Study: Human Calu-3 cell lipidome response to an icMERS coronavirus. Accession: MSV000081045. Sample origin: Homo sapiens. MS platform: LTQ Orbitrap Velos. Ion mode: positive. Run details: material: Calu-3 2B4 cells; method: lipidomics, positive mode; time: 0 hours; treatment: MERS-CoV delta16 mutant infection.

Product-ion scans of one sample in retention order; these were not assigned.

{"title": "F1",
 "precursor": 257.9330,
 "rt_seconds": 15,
 "ions": [[56.9335,95],[85.0049,225],[121.9586,127],[173.0884,191],[186.1441,82],[198.9301,129],[212.1960,122],[213.8745,82],[223.2222,219],[227.1049,127],[234.8210,435],[240.0391,999],[241.1651,947],[241.8558,290],[244.1669,116],[250.9921,67],[251.9936,66]]}

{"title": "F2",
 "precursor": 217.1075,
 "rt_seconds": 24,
 "ions": [[56.9663,39],[82.9732,86],[115.0243,36],[129.0310,53],[130.0181,62],[155.0077,804],[156.0768,130],[173.1482,829],[174.0644,58],[176.0719,110],[185.1158,40],[199.0299,999],[200.0014,74]]}

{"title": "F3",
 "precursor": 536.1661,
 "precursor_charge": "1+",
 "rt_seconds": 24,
 "ions": [[111.8583,56],[112.0316,57],[147.0656,161],[149.0450,422],[159.0499,55],[159.9388,66],[200.8083,73],[221.0851,191],[241.8496,63],[278.9484,70],[279.1891,64],[281.0513,999],[299.0621,713],[326.9672,123],[341.0183,124],[344.9794,135],[359.0287,94],[389.1327,58],[401.7003,70],[415.0376,468],[496.1423,64]]}

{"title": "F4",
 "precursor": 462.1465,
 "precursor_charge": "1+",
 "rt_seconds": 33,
 "ions": [[98.9022,80],[149.1438,46],[153.0010,78],[281.8091,58],[284.8999,49],[323.1917,48],[373.3105,55],[376.9342,65],[380.0058,77],[401.2421,69],[401.8646,37],[403.1437,66],[417.2850,70],[417.9391,38],[420.8693,45],[426.4481,54],[427.1988,35],[434.3278,52],[443.7493,135],[445.2079,999],[446.2801,119]]}

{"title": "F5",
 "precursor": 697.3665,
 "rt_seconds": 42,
 "ions": [[233.9621,111],[310.9999,122],[323.2904,964],[340.0428,334],[364.4047,214],[385.3655,200],[413.3173,62],[454.1010,76],[481.3113,127],[510.5957,132],[577.2593,155],[599.8273,341],[615.9778,200],[623.5062,101],[630.0528,99],[661.5647,223],[669.2953,156],[670.6165,110],[678.2290,133],[680.2430,999],[680.8604,51]]}

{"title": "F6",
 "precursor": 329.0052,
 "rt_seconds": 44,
 "ions": [[99.0130,94],[123.1313,35],[165.0957,32],[175.0130,117],[176.9707,95],[181.1131,32],[187.2348,60],[209.1591,55],[243.9345,30],[244.9637,50],[251.0192,458],[252.9767,999],[253.7403,49],[266.0576,34],[284.8477,137],[287.1664,32],[311.2198,80],[312.2536,42]]}

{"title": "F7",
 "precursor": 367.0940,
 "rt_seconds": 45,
 "ions": [[96.0004,49],[128.8299,55],[165.0884,70],[179.1499,95],[253.1704,50],[265.1420,60],[278.9861,98],[307.1964,126],[308.9976,999],[310.1953,87],[321.2302,123],[322.9272,212],[323.7596,64],[324.7745,33],[326.7199,51],[331.2126,111],[339.3157,87],[340.2983,681],[341.2231,57],[349.2617,358],[350.0173,206]]}

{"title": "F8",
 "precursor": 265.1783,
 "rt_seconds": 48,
 "ions": [[69.0603,45],[80.9943,39],[95.0831,137],[109.0670,75],[111.0830,127],[135.0642,36],[137.0060,78],[146.9355,33],[149.1311,95],[165.2002,112],[166.9793,46],[177.0441,66],[179.1775,33],[191.2090,66],[205.2223,77],[206.1257,827],[207.0489,177],[219.2603,58],[247.1702,999],[249.0262,91]]}

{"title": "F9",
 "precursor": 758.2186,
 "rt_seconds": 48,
 "ions": [[221.1166,268],[253.3008,80],[265.0741,200],[281.1369,758],[299.1125,318],[341.0888,117],[355.1838,117],[387.0472,111],[415.0953,87],[429.1960,999],[503.1263,648],[512.2798,83],[602.3126,130],[656.5297,93],[672.9754,168],[682.2402,120],[696.9323,139],[708.7468,142],[713.1021,122],[739.7867,128],[741.3149,251],[742.7688,207]]}

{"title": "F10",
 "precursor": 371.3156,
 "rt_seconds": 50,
 "ions": [[111.0476,78],[128.9742,289],[147.0129,260],[225.0198,80],[227.0674,49],[241.1815,259],[249.0568,74],[259.2464,999],[260.9745,52],[269.2476,62],[286.8738,93],[289.1176,205],[297.1696,52],[300.8384,72],[313.1679,54],[335.2305,113],[337.0805,115],[339.2810,42],[343.0923,46],[353.1523,178],[355.1526,926],[356.0489,53]]}

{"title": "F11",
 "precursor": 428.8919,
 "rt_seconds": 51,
 "ions": [[128.9693,36],[205.0414,37],[208.8782,98],[269.2374,81],[270.2466,42],[271.2420,61],[287.3131,58],[288.1927,66],[299.3072,34],[316.2463,66],[318.9358,799],[341.0047,999],[343.9205,51],[358.9508,52],[362.1107,35],[365.7981,34],[368.3306,60],[370.9878,43],[384.9161,69],[386.9319,42],[411.2179,145]]}

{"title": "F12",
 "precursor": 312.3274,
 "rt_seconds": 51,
 "ions": [[94.9273,302],[183.1079,184],[197.2104,136],[204.1774,141],[223.2583,247],[224.1144,187],[227.1393,662],[233.1470,312],[236.0391,144],[237.9647,97],[252.2542,590],[253.0466,312],[256.2111,214],[260.1929,183],[267.2526,128],[269.3371,261],[271.2863,829],[272.1958,104],[284.2467,221],[292.2026,178],[294.2176,999],[295.2761,270]]}

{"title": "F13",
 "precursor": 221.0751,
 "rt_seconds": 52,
 "ions": [[118.9858,29],[124.9376,114],[128.9539,50],[152.9671,32],[221.0745,999]]}

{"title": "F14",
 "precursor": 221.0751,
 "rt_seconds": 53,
 "ions": [[109.1363,74],[121.0294,237],[131.1171,115],[133.0668,84],[134.9557,57],[146.9244,180],[160.1098,84],[161.1002,280],[163.1116,210],[164.9645,168],[175.0779,165],[176.9539,38],[178.1866,576],[186.0768,215],[193.1332,216],[203.1233,999],[204.0677,257]]}

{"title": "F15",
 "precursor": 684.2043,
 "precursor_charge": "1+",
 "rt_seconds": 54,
 "ions": [[225.0940,32],[267.0652,52],[281.0469,62],[295.0684,61],[341.0802,152],[355.1401,225],[429.1398,999],[445.2018,196],[499.4547,103],[587.4171,31],[641.1514,117],[653.3909,34],[667.1141,114]]}

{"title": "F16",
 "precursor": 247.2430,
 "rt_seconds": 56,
 "ions": [[107.1210,45],[108.9819,88],[121.0253,87],[123.1645,105],[124.0238,999],[128.9011,60],[135.0935,329],[144.8766,59],[145.8626,35],[147.0069,65],[151.1070,116],[175.1545,32],[177.2281,115],[178.1903,50],[183.2138,60],[189.1348,54],[191.2101,67],[202.1292,41],[205.1978,86],[229.2309,174],[230.2556,175]]}

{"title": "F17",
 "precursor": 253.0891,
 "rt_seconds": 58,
 "ions": [[85.0144,68],[104.9847,98],[123.0969,126],[129.1264,33],[135.0947,38],[137.1339,74],[139.1290,55],[141.0368,216],[151.0374,71],[169.0173,47],[174.9594,280],[177.1649,76],[193.0307,302],[195.2354,106],[197.1019,161],[207.1912,275],[210.0377,85],[211.0291,86],[212.0946,78],[217.2461,425],[235.2195,999]]}

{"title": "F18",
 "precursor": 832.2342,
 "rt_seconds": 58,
 "ions": [[266.9879,110],[280.9715,237],[355.0627,999],[503.3132,222],[525.2726,33],[621.4703,58],[625.8214,134],[633.8351,191],[647.6638,66],[745.6360,427],[746.8458,59],[749.0982,72],[772.6632,60],[813.6472,104]]}

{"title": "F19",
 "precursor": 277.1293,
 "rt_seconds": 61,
 "ions": [[114.9635,127],[119.0833,116],[129.0439,62],[137.1582,140],[156.9455,64],[159.0651,57],[165.1797,38],[172.9912,93],[189.1107,111],[193.2090,63],[203.1347,644],[205.1286,91],[217.0459,340],[223.1919,130],[231.1101,145],[232.8640,76],[235.2213,242],[236.8423,116],[250.8185,42],[259.1451,999],[260.0626,85]]}

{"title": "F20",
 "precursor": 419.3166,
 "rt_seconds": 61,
 "ions": [[85.0817,269],[126.9227,413],[149.0123,163],[221.1586,170],[263.2575,189],[274.0510,132],[275.1833,659],[285.0905,120],[293.2592,298],[297.1989,88],[322.0865,126],[330.9522,136],[334.1979,86],[334.9964,136],[347.0021,326],[355.3101,138],[358.9803,218],[376.9203,120],[382.8768,157],[392.0735,103],[401.3194,999],[402.3483,468]]}

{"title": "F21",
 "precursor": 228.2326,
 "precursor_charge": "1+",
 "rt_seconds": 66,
 "ions": [[85.9872,163],[88.0745,604],[101.9762,304],[128.8296,180],[130.1630,142],[156.1142,277],[157.9782,728],[164.8902,371],[169.0346,163],[174.0956,146],[175.2218,273],[183.9466,285],[192.1506,191],[202.9927,230],[211.2391,999]]}

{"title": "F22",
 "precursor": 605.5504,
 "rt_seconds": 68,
 "ions": [[197.0144,213],[247.2565,238],[265.3014,152],[267.3067,999],[268.0196,296],[321.2751,211],[323.8783,288],[459.6689,176],[493.3647,332],[518.3900,144],[525.4312,362],[543.1088,157],[550.1433,144],[561.2146,204],[576.4564,278],[579.6314,176],[580.8718,231],[586.8110,698],[587.7201,340],[588.5062,217],[589.3562,594],[596.1816,432]]}

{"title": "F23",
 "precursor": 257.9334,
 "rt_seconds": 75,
 "ions": [[89.0943,46],[136.1798,177],[177.9159,122],[181.0607,73],[198.9666,121],[213.8924,128],[215.9780,76],[239.1792,46],[240.0337,244],[241.0737,999]]}

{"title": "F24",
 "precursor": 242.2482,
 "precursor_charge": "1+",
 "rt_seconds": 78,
 "ions": [[97.9346,176],[100.0877,121],[111.9437,169],[142.0793,305],[157.8682,276],[162.8520,124],[167.1454,257],[169.1222,228],[183.2205,387],[184.0141,231],[189.2114,87],[196.1689,181],[197.1057,281],[197.8957,621],[200.0443,319],[206.1439,999],[212.0988,396],[214.1778,121],[219.1496,234],[224.2287,746],[225.2239,691]]}

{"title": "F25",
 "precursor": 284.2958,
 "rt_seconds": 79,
 "ions": [[112.0364,126],[116.0874,51],[149.1205,68],[150.9529,48],[165.0467,150],[177.1755,43],[179.2333,101],[185.1123,82],[198.0452,52],[199.1800,85],[205.9791,48],[208.9534,61],[222.9362,215],[224.0354,48],[237.0148,77],[241.0065,110],[242.9500,183],[243.7463,49],[249.2758,507],[266.0988,663],[267.0693,999],[268.1621,45]]}

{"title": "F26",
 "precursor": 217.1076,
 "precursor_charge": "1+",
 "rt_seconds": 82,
 "ions": [[111.0761,93],[117.0594,38],[121.0021,34],[155.0019,999],[157.1788,151],[173.0677,992],[176.0343,33],[199.1086,944],[200.0707,124]]}

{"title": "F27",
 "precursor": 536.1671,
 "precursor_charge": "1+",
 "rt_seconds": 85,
 "ions": [[116.1366,54],[147.0651,117],[149.0452,357],[212.1006,50],[221.0847,109],[223.0638,65],[224.1351,53],[239.0943,70],[270.8759,67],[281.0517,999],[299.0621,611],[326.9706,89],[341.0197,160],[344.9774,155],[360.2972,57],[415.0381,363],[437.4957,57]]}

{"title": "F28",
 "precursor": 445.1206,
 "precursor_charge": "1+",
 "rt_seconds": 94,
 "ions": [[285.0451,30],[341.2010,117],[428.2971,44],[429.1778,999],[436.9192,61]]}

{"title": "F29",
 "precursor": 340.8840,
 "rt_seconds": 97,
 "ions": [[101.0648,84],[161.0589,60],[167.1828,58],[181.1165,48],[183.1271,98],[193.0802,263],[253.2583,49],[255.0792,82],[255.9653,76],[260.9083,58],[267.1396,118],[277.2107,63],[281.0321,393],[282.8394,134],[299.3318,50],[305.1909,43],[323.0496,999],[325.0786,77]]}

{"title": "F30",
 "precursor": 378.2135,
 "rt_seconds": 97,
 "ions": [[115.0281,87],[128.0678,84],[131.0936,51],[141.0637,46],[183.1277,94],[196.0688,62],[213.2200,200],[216.2172,194],[241.1048,111],[292.8361,169],[332.3810,287],[333.0392,75],[334.9695,647],[335.7912,74],[346.3522,315],[360.9761,999],[361.8680,189]]}

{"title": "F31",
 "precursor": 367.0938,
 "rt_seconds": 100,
 "ions": [[123.0612,60],[175.1575,75],[187.1716,82],[195.1614,74],[221.2592,50],[227.2802,56],[242.9807,67],[247.2343,103],[249.1159,69],[255.2001,162],[269.2078,69],[304.1151,108],[307.1340,79],[309.1343,999],[322.8773,130],[324.3073,128],[326.1422,77],[335.3560,76],[340.2338,303],[344.7397,273],[349.1402,771],[350.1448,259]]}

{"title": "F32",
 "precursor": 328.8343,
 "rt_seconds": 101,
 "ions": [[175.0119,90],[209.1144,43],[251.0221,435],[252.9632,999],[254.2417,55],[268.9271,114],[283.2167,32],[311.0869,224],[312.2257,57]]}

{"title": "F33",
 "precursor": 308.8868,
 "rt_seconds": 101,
 "ions": [[117.0938,58],[123.0811,68],[128.9800,34],[175.0674,133],[193.2228,89],[204.0671,83],[218.2688,37],[225.1167,159],[226.9598,77],[233.1782,144],[245.1488,73],[249.1494,339],[251.1300,238],[265.8851,76],[267.2580,146],[273.2783,177],[291.2630,999]]}

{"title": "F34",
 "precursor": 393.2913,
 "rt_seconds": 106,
 "ions": [[107.0773,135],[148.9885,706],[164.9458,864],[203.7996,70],[218.2517,142],[231.2671,258],[261.9235,356],[281.2985,824],[288.9275,163],[295.0127,257],[301.3139,790],[330.0183,184],[333.0898,493],[335.1648,299],[348.2157,168],[349.1469,301],[351.0360,173],[352.1729,448],[365.9406,292],[375.1921,999],[376.2825,444]]}

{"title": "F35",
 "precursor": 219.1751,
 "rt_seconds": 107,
 "ions": [[120.1035,72],[121.0239,273],[134.9518,69],[149.1285,90],[157.1034,92],[163.1373,189],[173.1433,34],[177.1011,253],[178.0254,114],[178.8751,217],[191.2278,68],[201.1534,999]]}

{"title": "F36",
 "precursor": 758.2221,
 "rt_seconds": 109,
 "ions": [[281.1203,442],[299.0550,143],[340.9136,75],[355.1191,110],[371.2659,31],[415.2946,179],[418.3402,89],[429.0371,121],[503.1744,999],[559.4806,47],[713.9614,81],[714.7598,158],[716.8508,72],[723.4412,66],[727.2940,115],[740.8939,363]]}

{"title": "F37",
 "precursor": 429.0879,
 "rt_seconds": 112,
 "ions": [[208.9650,103],[318.9709,999],[341.0625,616],[342.0704,56],[358.7904,128],[369.8271,90],[371.0159,66],[384.9746,136],[387.3016,47],[390.8336,46],[402.1237,49],[402.9233,67],[411.0264,53],[412.0578,75]]}

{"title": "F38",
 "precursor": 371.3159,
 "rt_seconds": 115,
 "ions": [[89.0926,44],[129.0067,446],[147.0025,259],[207.1652,71],[211.0397,66],[227.1885,62],[233.1284,65],[240.2030,44],[241.0906,223],[253.1890,58],[259.2325,999],[268.3358,180],[283.2426,43],[299.1179,135],[308.3229,50],[311.8949,239],[313.0090,101],[326.9672,89],[337.3175,54],[353.2447,167],[355.1808,591],[363.4280,54]]}

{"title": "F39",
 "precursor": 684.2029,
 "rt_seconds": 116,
 "ions": [[181.9166,39],[267.0700,51],[281.0960,37],[294.7534,46],[339.0999,53],[341.1634,232],[355.0858,154],[359.0394,113],[429.1190,999],[429.7887,63],[437.3951,46],[522.8268,34],[548.8459,31],[595.7231,39],[648.3472,48]]}

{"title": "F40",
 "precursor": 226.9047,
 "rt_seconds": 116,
 "ions": [[99.1179,62],[124.1563,90],[126.9671,31],[128.9459,68],[137.1659,71],[167.0410,47],[171.0819,33],[173.1100,111],[191.0629,144],[192.1330,127],[195.1469,44],[197.2065,48],[209.2117,999],[210.1734,118]]}

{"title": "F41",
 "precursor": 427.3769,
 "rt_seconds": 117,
 "ions": [[110.9629,50],[129.0076,76],[184.9738,171],[203.1226,71],[227.0635,32],[269.1913,999],[287.1404,204],[297.2574,45],[306.9194,41],[315.2599,175],[328.8564,112],[346.8929,41],[350.8540,40],[366.9192,47],[395.2689,35],[409.0590,69],[409.9492,38]]}

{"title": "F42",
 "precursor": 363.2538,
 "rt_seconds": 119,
 "ions": [[134.9285,72],[142.9678,113],[145.8377,76],[157.0197,63],[162.8352,111],[167.0837,67],[195.0489,75],[222.2523,286],[247.2163,532],[266.9314,163],[291.3335,68],[300.8896,159],[303.1185,385],[303.8051,97],[314.8448,100],[317.2659,75],[319.0455,127],[319.7325,171],[322.7484,185],[327.2162,132],[344.9947,999],[345.8674,302]]}

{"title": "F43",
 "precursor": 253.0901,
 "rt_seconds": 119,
 "ions": [[58.9962,78],[81.0156,82],[83.0240,84],[95.0995,46],[97.1209,57],[153.0757,45],[156.9990,96],[165.1270,57],[166.9336,35],[169.1125,56],[177.0295,56],[179.1417,52],[183.2288,44],[194.1448,43],[195.1999,114],[197.2209,215],[207.1060,143],[209.0450,64],[217.2271,458],[219.1749,63],[235.1278,999],[235.8996,135]]}

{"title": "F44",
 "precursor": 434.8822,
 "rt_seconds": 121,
 "ions": [[209.1234,353],[211.0280,325],[260.2092,84],[262.9804,150],[280.1169,82],[294.1652,244],[321.0713,999],[322.9756,967],[323.7407,102],[324.9052,391],[325.8235,126],[327.0120,89],[330.2057,92],[333.4136,96],[338.3503,232],[347.1119,93],[350.8544,128],[362.9370,144],[391.0115,479],[398.9979,150],[417.0889,534],[418.3987,107]]}

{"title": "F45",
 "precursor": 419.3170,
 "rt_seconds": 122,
 "ions": [[127.0915,445],[139.1270,117],[149.0289,54],[169.1842,52],[215.0390,39],[275.1300,463],[278.8670,81],[293.1737,44],[296.2315,152],[300.2786,47],[321.0213,77],[331.0756,333],[334.9399,366],[361.0815,161],[369.4519,122],[375.1065,93],[376.7460,34],[384.3587,102],[393.2761,64],[400.9343,999],[402.2054,329],[402.8079,84]]}

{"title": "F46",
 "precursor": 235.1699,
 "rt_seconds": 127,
 "ions": [[98.9985,38],[113.0778,48],[123.0983,53],[128.8711,178],[137.0800,43],[138.9287,58],[161.0632,68],[179.1033,324],[180.0094,100],[191.0241,51],[193.1889,138],[194.8403,32],[207.1319,70],[217.2003,999],[218.0438,69],[235.1664,194]]}

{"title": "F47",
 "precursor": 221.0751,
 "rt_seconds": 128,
 "ions": [[97.0924,54],[122.9486,62],[129.0084,121],[137.1805,36],[149.0052,70],[150.9921,50],[158.8773,101],[177.0499,75],[178.0223,31],[180.9683,32],[203.0814,999],[204.0927,163]]}

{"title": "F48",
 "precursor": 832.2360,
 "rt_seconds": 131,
 "ions": [[267.0123,42],[281.1490,32],[293.1934,49],[299.1041,55],[341.0067,140],[355.0738,999],[499.2078,95],[577.4583,69],[647.6926,122],[725.5920,84],[734.1924,104],[745.6533,669],[774.4309,75],[814.7595,48]]}

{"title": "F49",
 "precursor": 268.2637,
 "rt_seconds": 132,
 "ions": [[67.0425,67],[69.0147,33],[83.0467,41],[95.1001,71],[111.1266,37],[119.1499,59],[128.9132,117],[137.0608,143],[163.1729,132],[167.0416,79],[172.0630,31],[181.1569,42],[208.2172,96],[210.1349,70],[210.8597,39],[215.2522,37],[224.0934,57],[233.2073,505],[234.0085,124],[236.0855,34],[250.1525,825],[251.2494,999]]}

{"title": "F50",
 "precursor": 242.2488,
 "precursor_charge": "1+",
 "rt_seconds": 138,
 "ions": [[109.1027,52],[162.8537,46],[172.0139,41],[182.1465,46],[187.1401,71],[197.1650,37],[197.8780,33],[200.0045,56],[224.1715,623],[225.1233,999]]}

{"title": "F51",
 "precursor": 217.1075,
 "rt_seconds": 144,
 "ions": [[129.1058,183],[130.1042,36],[134.9807,31],[155.0917,841],[157.0250,93],[161.0404,76],[173.1404,908],[174.1163,56],[175.0250,95],[175.9473,91],[189.1279,55],[199.1569,999]]}

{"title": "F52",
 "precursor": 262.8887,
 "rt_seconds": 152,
 "ions": [[142.9388,390],[164.9208,999],[262.8880,305]]}

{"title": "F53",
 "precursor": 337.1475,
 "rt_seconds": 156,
 "ions": [[123.0857,84],[178.0123,184],[183.1134,145],[187.1812,325],[218.1846,116],[219.1731,282],[233.0571,331],[255.1259,381],[265.1824,395],[277.1880,182],[279.2382,770],[294.2507,357],[307.1774,272],[311.1314,55],[319.1676,999]]}

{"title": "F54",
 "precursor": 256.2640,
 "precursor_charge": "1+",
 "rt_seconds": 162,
 "ions": [[158.0797,63],[174.0471,999],[175.0525,37],[192.0880,42],[220.1346,32],[228.1330,33],[238.0727,270],[239.1408,161]]}

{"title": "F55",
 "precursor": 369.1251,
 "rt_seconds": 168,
 "ions": [[90.0547,33],[116.0332,36],[116.0707,48],[160.0430,271],[161.0466,156],[162.0387,999],[176.0708,83],[202.0337,44],[208.0970,91],[217.0646,67],[218.0680,58],[219.0593,282],[220.0435,31],[222.0380,93],[234.0584,61],[236.0530,54],[319.0915,34],[337.1038,329]]}

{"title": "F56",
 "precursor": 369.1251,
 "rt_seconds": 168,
 "ions": [[115.9424,43],[159.9665,239],[160.9494,217],[161.9481,999],[208.0433,195],[209.0486,50],[210.0421,44],[234.1003,45],[337.1184,190]]}

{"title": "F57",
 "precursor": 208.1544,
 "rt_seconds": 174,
 "ions": [[70.0223,162],[88.1209,181],[90.0134,999],[102.0389,68],[114.1307,33],[126.0537,46],[132.0769,152],[146.0569,484],[150.0578,780],[166.0746,37],[176.0707,725],[180.1537,44],[190.1292,224],[191.1514,35]]}

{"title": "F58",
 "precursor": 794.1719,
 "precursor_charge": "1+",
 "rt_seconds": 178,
 "ions": [[350.1245,214],[428.2654,168],[429.1188,999],[588.1125,268],[606.7510,174],[607.6224,244],[608.7188,358],[609.7003,362],[653.7076,123],[713.4990,114],[716.1379,224],[720.0290,600],[744.6252,87],[749.6346,285],[750.7566,143],[759.2985,232],[775.7328,108],[776.5933,283],[777.5871,214],[781.8818,122],[783.1202,167],[785.7640,82]]}

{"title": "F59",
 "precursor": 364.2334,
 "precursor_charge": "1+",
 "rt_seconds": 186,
 "ions": [[96.9737,167],[99.0503,94],[100.9666,80],[109.0764,86],[111.0498,57],[112.9517,161],[114.9488,184],[122.9676,195],[124.9515,87],[155.0335,104],[157.0239,106],[165.0674,91],[169.0570,150],[183.1703,74],[251.1579,110],[267.1419,131],[290.1833,193],[301.1486,999],[307.1164,65],[308.0996,321],[319.1555,111],[346.1956,698]]}

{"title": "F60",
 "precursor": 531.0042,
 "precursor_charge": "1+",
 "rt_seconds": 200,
 "ions": [[132.9265,606],[171.2004,325],[177.0845,291],[231.2608,400],[239.2559,814],[275.2643,278],[281.2400,222],[287.1419,238],[311.2167,285],[323.2598,292],[327.2851,278],[343.1890,280],[352.1504,375],[383.3738,446],[397.2270,222],[443.2679,374],[461.2331,813],[470.2448,231],[473.2195,339],[487.3144,817],[496.2159,379],[513.3932,999]]}
